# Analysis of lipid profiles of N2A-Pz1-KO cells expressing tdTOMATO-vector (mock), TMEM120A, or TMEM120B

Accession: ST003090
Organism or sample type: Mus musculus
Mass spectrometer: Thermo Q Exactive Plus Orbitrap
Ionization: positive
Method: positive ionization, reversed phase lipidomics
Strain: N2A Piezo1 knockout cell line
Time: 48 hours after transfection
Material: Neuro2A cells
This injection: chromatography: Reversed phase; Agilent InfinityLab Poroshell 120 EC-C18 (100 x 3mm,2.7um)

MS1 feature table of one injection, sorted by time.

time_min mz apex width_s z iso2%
15.37 698.7015 2.6e5 11 - -
15.37 892.7961 2.5e5 15 - -
15.37 953.7759 2.2e5 14 - -
15.38 633.5791 1.3e6 13 1 -
15.38 603.6051 3.9e5 10 - -
15.38 710.6290 3.4e5 14 1 -
15.39 772.7020 7.5e5 13 1 -
15.39 619.6021 6.2e5 13 - -
15.39 861.7512 4.1e5 18 - -
15.39 944.7391 3.6e5 14 1 -
15.39 768.7436 2.1e5 20 - -
15.39 727.6206 2.0e5 11 - -
15.39 814.6719 1.9e5 8 - -
15.41 827.7160 1.2e6 12 - -
15.41 592.6390 6.7e5 11 1 -
15.41 659.5945 6.6e5 11 - -
15.41 672.6511 5.0e5 11 1 -
15.41 646.5769 3.9e5 18 1 -
15.41 952.7731 3.1e5 19 - -
15.41 914.7573 3.0e5 18 - -
15.42 798.7176 4.7e5 14 1 -
15.42 911.8099 2.5e5 10 - -
15.44 680.6548 7.7e5 11 1 -
15.44 860.7479 7.7e5 16 - -
15.44 1572.4287 4.2e5 10 1 -
15.44 862.7530 2.0e5 13 - -
15.45 622.5767 1.0e6 12 1 -
15.45 716.6701 4.4e5 12 1 -
15.45 828.7199 3.3e5 13 - -
15.45 857.6838 3.0e5 12 - -
15.45 937.8254 2.9e5 11 - -
15.47 696.6136 7.4e5 11 1 -
15.47 886.7620 4.1e5 19 1 -
15.47 910.8066 4.1e5 12 - -
15.47 693.7592 2.8e5 9 - -
15.47 590.6233 2.1e5 10 - -
15.47 748.6810 2.0e5 11 - -
15.48 868.7958 4.6e5 16 1 -
15.48 710.6653 3.9e5 12 1 -
15.48 584.5601 2.6e5 14 - -
